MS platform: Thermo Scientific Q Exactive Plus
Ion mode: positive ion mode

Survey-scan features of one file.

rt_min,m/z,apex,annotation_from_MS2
0.85,124.0392,1.4e7,
0.85,247.1286,1.3e7,
0.85,245.1129,1.2e7,
0.85,231.0973,1.1e7,
0.85,185.0806,8.3e6,
0.85,221.1017,7.9e6,
0.85,439.1205,7.6e6,
0.85,187.0711,7.2e6,
0.85,162.0759,6.8e6,
0.85,342.1390,5.9e6,C12H24NO10+
0.85,274.0917,5.8e6,
0.85,284.0985,5.7e6,
0.85,163.0614,5.5e6,
0.85,148.0965,5.4e6,
0.85,174.0759,5.2e6,
0.85,441.1959,4.8e6,
0.86,86.0965,5.5e7,
0.91,132.1017,9.7e8,
0.91,133.1051,6.3e7,
0.91,532.2588,2.0e7,C21H42NO14+
0.91,264.1439,6.4e6,C11H22NO6+
0.91,353.1913,5.8e6,
0.91,456.2067,5.3e6,C18H34NO12+
0.92,86.0964,1.6e8,
0.92,127.0500,5.5e6,
0.99,166.0860,2.1e7,C9H12NO2+
1.00,120.0806,1.1e7,
1.23,118.0861,2.5e7,
1.25,342.1391,1.1e7,C12H24NO10+
1.27,150.0582,3.1e8,
1.27,137.0456,2.2e8,
1.27,162.0582,1.6e8,
1.27,124.0392,1.1e8,
1.27,229.1546,1.0e8,
1.27,145.1334,8.4e7,
1.27,133.0316,8.3e7,
1.27,153.0406,7.4e7,
1.27,113.0344,3.2e7,
1.27,550.2154,3.0e7,
1.27,116.0705,2.6e7,
1.27,217.1183,2.4e7,C9H17N2O4+
1.27,245.1494,2.1e7,C11H21N2O4+
1.27,518.2435,2.1e7,
1.27,187.1076,2.1e7,
1.27,104.0527,1.8e7,
1.27,204.0866,1.8e7,
1.27,203.0912,1.6e7,C9H15O5+
1.27,166.0723,1.4e7,
1.27,119.0895,1.4e7,
1.27,141.0657,1.3e7,
1.27,143.0702,1.3e7,
1.27,537.2030,1.3e7,
1.27,97.0283,1.2e7,
1.27,250.1284,1.2e7,C10H20NO6+
1.27,130.0498,1.1e7,
1.27,85.0285,1.1e7,
1.27,130.0862,1.0e7,
1.27,231.0975,8.7e6,
1.27,148.0967,8.2e6,
1.27,221.1018,7.4e6,C9H17O6+
1.27,262.1284,7.4e6,
1.27,245.1132,7.2e6,
1.27,227.1025,7.1e6,
1.27,286.0966,6.3e6,
1.27,230.1862,6.3e6,
1.27,116.0527,5.7e6,
1.27,131.0338,5.6e6,
1.27,160.1332,5.3e6,
1.27,140.0341,5.2e6,
1.27,128.1068,5.2e6,
1.27,102.0549,5.0e6,
1.27,154.0973,4.8e6,
1.27,185.0807,4.8e6,
1.27,173.0920,4.7e6,
1.27,801.3223,4.7e6,
1.28,418.1913,1.6e7,
1.28,383.1543,1.1e7,C15H27O11+
1.32,190.0708,5.6e6,N-acetyl-dl-glutamic acid; C7H11NO5 [M+H]+
1.33,91.0541,5.6e6,
1.33,213.1232,5.0e6,
1.35,182.0810,2.8e8,
1.35,165.0545,5.2e7,
1.35,136.0755,4.8e7,C8H10NO+
1.35,166.0861,2.6e7,
1.35,123.0439,1.7e7,
1.35,120.0807,1.3e7,
1.35,119.0490,9.5e6,
1.35,147.0439,8.8e6,
1.36,582.2383,2.6e7,C24H40NO15+
1.40,159.1491,2.5e7,C3:0 Cadaverine; C8H18N2O [M+H]+
1.41,120.0807,1.4e7,
1.46,86.0965,2.9e8,C5H12N+
1.46,132.0962,5.0e6,
1.48,87.0998,1.7e7,
1.48,284.0987,8.4e6,C10H14N5O5+
1.48,132.1053,6.3e6,
1.48,132.0969,5.1e6,
1.50,121.0646,3.5e7,
1.50,175.1076,1.4e7,
1.50,138.0912,1.2e7,C8H12NO+
1.55,86.0602,5.1e6,
1.57,247.1286,8.5e6,
1.60,132.1016,7.7e8,
1.62,86.0964,1.8e8,C5H12N+
1.63,152.0565,6.6e6,
1.63,257.1128,6.6e6,
1.66,127.0501,9.1e6,
1.69,86.0965,3.0e7,C5H12N+
1.71,137.0456,2.1e7,
1.81,88.0758,7.4e6,C4H10NO+
1.83,88.0757,1.4e7,C4H10NO+
1.90,434.1887,1.5e7,
1.92,88.0757,4.0e7,
2.02,88.0757,5.5e7,
2.07,88.0757,7.0e7,
2.12,100.0756,6.5e6,
2.16,100.0756,7.5e6,
2.23,100.0756,1.0e7,
2.31,100.0757,5.8e7,
2.32,120.0807,8.5e6,
2.33,100.0755,1.1e8,
2.44,100.0756,2.4e8,
2.44,166.0862,1.1e8,
2.46,120.0807,6.2e7,
2.54,253.1545,6.0e6,
2.54,114.0913,5.0e6,
2.55,166.0862,1.8e8,
2.59,101.0790,2.1e7,
2.60,100.0756,3.7e8,
2.60,127.0501,8.0e6,
2.60,199.1440,7.5e6,C10H19N2O2+
2.64,100.0756,3.1e8,
2.69,166.0862,4.2e8,
2.69,120.0807,2.2e8,
2.69,121.0840,1.8e7,
2.69,103.0541,1.5e7,
2.69,131.0491,4.8e6,
2.73,100.0756,4.8e7,
2.79,114.0913,6.3e6,
2.86,114.0913,6.4e6,
2.97,114.0913,6.7e6,
3.02,114.0914,7.1e6,
3.20,189.1233,1.0e7,
3.25,114.0913,8.4e6,
3.36,240.1806,7.0e6,
3.38,195.1227,1.1e7,
3.39,220.1181,2.0e7,
3.50,100.0757,5.4e6,
3.62,100.0757,5.1e6,
3.67,189.1233,5.8e6,C8H17N2O3+
3.69,114.0913,1.3e7,
3.74,350.1710,5.8e6,C17H24N3O5+
3.78,114.0913,1.4e7,
3.84,114.0913,1.5e7,
3.92,105.0699,1.0e7,
3.95,105.0699,1.2e7,
3.95,122.0964,6.7e6,
4.03,114.0914,1.8e7,
4.05,187.1441,9.5e6,
4.17,114.0914,2.1e7,
4.23,114.0914,2.2e7,
4.32,114.0913,2.4e7,
4.40,127.0753,1.2e7,
4.40,145.0860,4.7e6,
4.44,267.1702,1.3e7,
4.47,239.1488,4.1e7,C10H23O6+
4.47,284.2066,2.2e7,
4.47,256.1753,1.3e7,
4.52,205.0971,1.6e8,
4.52,188.0705,1.0e8,
4.52,409.1867,5.9e6,
4.55,114.0913,2.8e7,
4.55,298.1860,6.3e6,
4.56,229.1548,3.1e7,
4.65,139.1229,9.4e6,C8H15N2+
4.66,122.0964,7.9e6,
4.66,183.1128,7.8e6,C9H15N2O2+
4.68,255.0975,2.8e7,C11H15N2O5+
4.78,114.0914,3.2e7,
4.85,114.0913,3.7e7,
4.90,211.1077,9.4e7,C10H15N2O3+
4.95,314.1810,5.1e6,
5.01,114.0913,4.2e7,
5.03,300.2017,4.1e7,
5.03,283.1752,2.3e7,
5.03,328.2330,1.9e7,
5.04,144.0808,6.9e6,C10H10N+
5.05,225.1235,5.0e6,C11H17N2O3+
5.08,197.1284,5.2e6,
5.10,114.0913,4.5e7,
5.10,144.0807,2.5e7,C10H10N+
5.10,161.1073,5.9e6,
5.12,314.1808,6.8e6,
5.13,342.2122,5.4e6,C14H32NO8+
5.18,114.0913,4.7e7,
5.25,114.0914,4.9e7,
5.34,269.1133,1.7e7,
5.36,130.1590,1.1e7,
5.47,407.2386,2.4e7,
5.48,344.2279,5.0e7,
5.48,327.2013,1.3e7,
5.49,372.2591,1.1e7,
5.55,284.1704,5.4e6,
5.57,114.0913,2.5e7,
5.59,474.2596,4.9e7,
5.59,358.2071,8.9e6,
5.61,153.1386,1.8e7,C9H17N2+
5.61,197.1284,1.1e7,
5.61,136.1121,7.4e6,
5.64,225.1234,1.1e8,
5.69,231.1130,7.5e6,
5.86,388.2540,5.0e7,
5.86,371.2277,1.0e7,
5.86,416.2853,7.7e6,
5.90,114.0913,1.9e7,
5.98,402.2333,7.3e6,
6.00,114.0914,1.9e7,
6.07,328.1968,8.0e6,
6.16,114.0914,1.8e7,
6.18,446.2595,6.5e6,
6.19,432.2802,4.9e7,
6.19,460.3113,6.3e6,
6.20,415.2537,7.8e6,
6.38,114.0913,1.6e7,
6.49,476.3064,4.4e7,
6.49,372.2229,1.0e7,
6.49,459.2799,8.1e6,
6.49,490.2856,6.1e6,
6.76,520.3322,3.5e7,
6.76,503.3057,6.7e6,
6.76,534.3116,5.8e6,
6.82,114.0914,1.4e7,
6.86,416.2489,1.1e7,
6.88,114.0913,1.4e7,
6.99,564.3588,3.3e7,dodecaethylene glycol; C24H50O13 [M+NH4]+
6.99,547.3320,6.0e6,
7.01,578.3379,5.2e6,
7.02,227.0915,1.2e7,
7.10,360.1288,2.3e7,C15H22NO9+
7.10,343.1024,1.7e7,
7.10,209.0809,6.0e6,C11H13O4+
7.18,460.2749,8.5e6,
7.22,608.3846,2.9e7,C26H58NO14+
7.22,296.1830,5.3e6,
7.32,114.0913,1.3e7,
7.39,114.0913,1.3e7,
7.42,318.1962,1.1e7,
7.43,652.4110,2.1e7,
7.43,335.2225,2.0e7,
7.43,326.7094,1.4e7,
7.45,504.3009,9.2e6,
7.46,206.0812,7.5e6,Indolelactic acid; C11H11NO3 [M+H]+
7.52,114.0913,1.3e7,
7.62,357.2356,2.7e7,
7.62,348.7225,1.8e7,
7.62,340.2092,1.3e7,
7.62,696.4369,9.9e6,
7.71,548.3271,7.1e6,
7.73,364.2251,5.5e6,
7.79,379.2486,3.6e7,
7.79,370.7354,1.9e7,
7.79,362.2221,1.2e7,
7.79,740.4629,7.6e6,
7.91,386.2383,6.4e6,
7.94,592.3533,8.1e6,
7.95,401.2617,3.5e7,
7.95,392.7484,2.1e7,
7.95,384.2352,1.3e7,
8.08,114.0913,1.2e7,
8.08,408.2513,7.3e6,
8.09,394.2158,5.2e6,
8.10,423.2747,3.6e7,
8.11,414.7616,2.1e7,
8.11,406.2484,1.2e7,
8.14,636.3796,6.5e6,
8.21,394.2158,4.7e6,
8.22,430.2645,7.6e6,
8.25,445.2878,3.6e7,
8.25,436.7747,1.9e7,
8.25,428.2615,1.0e7,
8.37,452.2774,7.4e6,
8.39,467.3009,3.5e7,
8.39,404.1912,6.1e6,
8.40,458.7877,1.7e7,
8.40,450.2746,9.1e6,
8.51,474.2906,7.0e6,
8.51,371.2332,6.6e6,
8.52,489.3139,3.4e7,
8.52,480.8008,1.6e7,
8.52,472.2876,8.6e6,
8.53,98.9841,7.4e6,
8.59,183.0779,9.0e7,
8.59,155.0467,1.1e7,
8.63,496.3033,7.0e6,
8.64,511.3266,3.0e7,
8.64,502.8134,1.3e7,
8.64,448.2172,7.8e6,
8.65,494.3002,7.7e6,
8.67,393.2459,8.3e6,
8.75,518.3164,6.4e6,
8.75,319.1651,4.9e6,
8.76,533.3397,2.7e7,
8.76,524.8265,1.3e7,
8.76,516.3134,7.6e6,
8.83,415.2591,8.6e6,
8.87,555.3532,2.5e7,
8.87,546.8397,1.2e7,
8.87,492.2434,8.4e6,
8.87,538.3265,6.4e6,
8.87,540.3295,6.0e6,
8.96,437.2723,9.2e6,
8.98,577.3663,2.3e7,
8.98,568.8531,9.0e6,
8.98,562.3430,5.5e6,
8.98,560.3400,5.4e6,
9.03,319.1652,5.4e6,
9.06,536.2695,6.5e6,
9.08,599.3793,1.7e7,
9.08,590.8661,7.5e6,
9.08,584.3559,4.9e6,
9.08,582.3530,4.8e6,
9.10,459.2854,9.6e6,
9.18,621.3920,1.3e7,
9.18,420.2728,9.3e6,
9.18,612.8789,5.3e6,
9.22,481.2982,7.8e6,
9.23,580.2957,5.7e6,
9.27,434.9484,1.2e7,
9.27,643.4053,8.1e6,
9.27,423.5973,5.0e6,
9.34,503.3113,7.7e6,
9.35,449.6238,1.5e7,
9.35,665.4184,6.3e6,
9.35,438.2729,5.7e6,
9.35,443.9483,5.5e6,
9.39,624.3218,5.2e6,
9.43,464.2991,1.4e7,
9.45,452.9481,6.8e6,
9.45,458.6236,6.5e6,
9.45,447.2727,5.1e6,
9.46,525.3243,8.3e6,
9.47,114.0912,1.1e7,
9.49,591.3170,1.4e8,
9.51,478.9744,1.5e7,
9.51,467.6235,7.4e6,
9.51,473.2990,7.1e6,
9.51,461.9481,6.0e6,
9.54,668.3477,5.1e6,C30H54NO15+
9.55,547.3368,7.6e6,
9.59,493.6495,1.4e7,
9.59,482.2988,6.4e6,
9.59,487.9741,5.9e6,
9.65,569.3502,5.7e6,
9.67,508.3249,1.2e7,
9.67,496.9740,6.0e6,
9.67,502.6495,5.5e6,
9.67,491.2986,4.9e6,
9.74,523.0003,1.2e7,
9.74,511.6495,6.2e6,
9.74,517.3249,6.0e6,
9.74,591.3632,5.1e6,
9.74,505.9741,5.0e6,
9.81,537.6755,1.2e7,
9.81,526.3246,5.0e6,
9.81,531.9999,4.7e6,
9.84,613.3761,5.2e6,
9.88,552.3507,1.1e7,
9.88,546.6753,5.2e6,
9.88,540.9999,5.1e6,
9.94,567.0264,1.1e7,
10.01,581.7017,9.9e6,
10.06,596.3772,8.4e6,
10.13,373.2735,1.0e7,
10.13,611.0526,7.8e6,
10.13,453.2564,5.5e6,
10.18,625.7282,5.8e6,
10.18,473.8048,4.8e6,
10.22,475.2695,6.3e6,
10.24,484.8112,5.1e6,
10.24,485.0620,4.7e6,
10.29,495.8177,5.4e6,
10.29,496.0684,5.3e6,
10.32,497.2825,6.0e6,
10.34,507.0748,5.2e6,
10.34,506.8240,5.0e6,
10.39,518.0814,5.7e6,
10.39,517.8306,4.9e6,
10.40,519.2953,5.7e6,
10.44,529.0878,6.1e6,
10.44,528.8370,5.8e6,
10.48,540.0945,5.2e6,
10.48,539.8437,5.0e6,
10.48,541.3086,4.9e6,
10.53,550.8502,5.4e6,
10.53,551.1010,5.3e6,
10.56,563.3216,5.0e6,
10.57,562.1076,5.4e6,
10.57,561.8569,5.2e6,
10.61,573.1143,5.5e6,
10.61,572.8636,5.2e6,
